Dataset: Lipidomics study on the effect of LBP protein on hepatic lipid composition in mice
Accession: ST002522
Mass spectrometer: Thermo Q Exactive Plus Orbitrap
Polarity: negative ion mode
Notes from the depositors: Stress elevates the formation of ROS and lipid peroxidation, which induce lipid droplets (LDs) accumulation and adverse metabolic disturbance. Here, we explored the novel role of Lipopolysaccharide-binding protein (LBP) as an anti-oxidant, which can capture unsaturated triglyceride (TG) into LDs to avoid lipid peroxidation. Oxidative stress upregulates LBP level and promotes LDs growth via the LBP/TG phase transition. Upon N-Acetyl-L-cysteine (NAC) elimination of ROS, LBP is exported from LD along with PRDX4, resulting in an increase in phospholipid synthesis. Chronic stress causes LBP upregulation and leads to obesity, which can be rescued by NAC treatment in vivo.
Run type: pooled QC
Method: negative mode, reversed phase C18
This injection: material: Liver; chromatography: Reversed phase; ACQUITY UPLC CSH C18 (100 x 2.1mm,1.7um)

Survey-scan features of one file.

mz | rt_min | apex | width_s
1071.4748 | 6.65 | 1.1e5 | 7
854.4932 | 6.68 | 3.9e5 | 8
899.5245 | 6.68 | 1.9e5 | 7
911.5003 | 6.68 | 1.6e5 | 7
691.4245 | 6.68 | 1.2e5 | 5
979.4879 | 6.68 | 1.0e5 | 7
829.4839 | 6.68 | 9.9e4 | 8
782.4718 | 6.68 | 8.8e4 | 7
805.4961 | 6.68 | 8.5e4 | 6
819.5137 | 6.70 | 3.5e5 | 7
866.5498 | 6.70 | 1.9e5 | 10
876.4730 | 6.70 | 9.6e4 | 8
842.5500 | 6.72 | 1.3e5 | 12
504.8619 | 6.72 | 1.1e5 | 52
390.8894 | 6.72 | 9.8e4 | 131
778.4980 | 6.77 | 2.8e5 | 8
858.5466 | 6.77 | 9.5e4 | 11
642.4349 | 6.79 | 3.3e5 | 7
710.4224 | 6.79 | 1.4e5 | 7
577.4487 | 6.79 | 1.0e5 | 6
778.4099 | 6.79 | 8.9e4 | 6
837.4858 | 6.81 | 2.8e5 | 8
896.5400 | 6.81 | 2.7e5 | 7
459.3240 | 6.81 | 2.5e5 | 11
905.4713 | 6.81 | 1.2e5 | 6
384.8591 | 6.81 | 1.2e5 | 179
905.5139 | 6.84 | 5.9e5 | 7
836.5611 | 6.84 | 2.2e5 | 7
923.4869 | 6.84 | 1.9e5 | 8
820.5643 | 6.84 | 1.2e5 | 11
522.3895 | 6.86 | 1.8e5 | 7
395.2410 | 6.86 | 1.6e5 | 5
1151.6975 | 6.86 | 1.5e5 | 5
699.3233 | 6.86 | 1.4e5 | 7
904.5884 | 6.86 | 9.7e4 | 5
617.4178 | 6.86 | 8.4e4 | 7
917.5340 | 6.86 | 7.9e4 | 10
725.3389 | 6.88 | 3.4e5 | 8
643.4359 | 6.88 | 2.2e5 | 14
306.9169 | 6.88 | 1.4e5 | 62
633.4040 | 6.88 | 1.4e5 | 7
822.5248 | 6.90 | 3.1e5 | 10
818.5500 | 6.90 | 1.7e5 | 15
901.5399 | 6.90 | 1.4e5 | 12
824.5283 | 6.90 | 1.3e5 | 7
843.5134 | 6.93 | 8.0e5 | 7
911.4998 | 6.93 | 1.3e5 | 7
316.9456 | 6.95 | 6.5e5 | 263
686.4608 | 6.95 | 3.7e5 | 7
642.4349 | 6.95 | 2.2e5 | 7
737.3385 | 6.95 | 1.5e5 | 7
645.4038 | 6.95 | 7.5e4 | 5
211.8808 | 6.97 | 1.4e5 | 71
754.4481 | 6.97 | 1.4e5 | 7
276.7972 | 6.97 | 1.2e5 | 64
930.6027 | 6.97 | 8.9e4 | 5
830.4932 | 6.99 | 5.3e5 | 10
384.9328 | 6.99 | 4.4e5 | 259
899.4852 | 6.99 | 1.4e5 | 8
852.4745 | 6.99 | 1.1e5 | 8
510.8780 | 6.99 | 8.5e4 | 58
869.5291 | 7.02 | 8.7e5 | 5
842.5499 | 7.02 | 3.2e5 | 7
910.5355 | 7.02 | 8.8e4 | 5
803.1925 | 7.04 | 5.3e5 | 7
621.4334 | 7.04 | 1.9e5 | 8
223.0264 | 7.04 | 1.6e5 | 7
793.1639 | 7.04 | 1.5e5 | 7
611.4050 | 7.04 | 1.4e5 | 8
795.1612 | 7.04 | 1.4e5 | 5
937.5159 | 7.04 | 9.5e4 | 7
239.0578 | 7.06 | 2.3e5 | 7
817.4986 | 7.06 | 1.2e5 | 10
497.3971 | 7.06 | 1.2e5 | 10
1017.4897 | 7.06 | 9.1e4 | 7
804.4758 | 7.06 | 8.9e4 | 10
793.4984 | 7.08 | 4.1e5 | 7
858.5465 | 7.08 | 2.8e5 | 8
949.5019 | 7.08 | 2.7e5 | 8
991.4733 | 7.08 | 1.1e5 | 7
616.4583 | 7.11 | 5.3e5 | 7
923.4860 | 7.11 | 3.0e5 | 7
804.5146 | 7.11 | 1.1e5 | 11
795.5137 | 7.13 | 7.4e5 | 11
862.5764 | 7.13 | 3.3e5 | 13
473.3604 | 7.13 | 3.1e5 | 8
808.4880 | 7.13 | 2.1e5 | 11
586.4475 | 7.13 | 1.5e5 | 7
249.8059 | 7.13 | 8.6e4 | 27
846.5270 | 7.15 | 6.3e5 | 15
850.5406 | 7.15 | 4.2e5 | 7
890.5114 | 7.15 | 3.0e5 | 11
958.4995 | 7.15 | 1.6e5 | 10
914.5140 | 7.15 | 1.3e5 | 13
688.4523 | 7.15 | 1.1e5 | 7
717.4676 | 7.15 | 9.0e4 | 6
699.4289 | 7.15 | 7.6e4 | 7
1026.4856 | 7.15 | 7.6e4 | 10
704.4467 | 7.18 | 3.0e5 | 7
734.4570 | 7.18 | 1.7e5 | 6
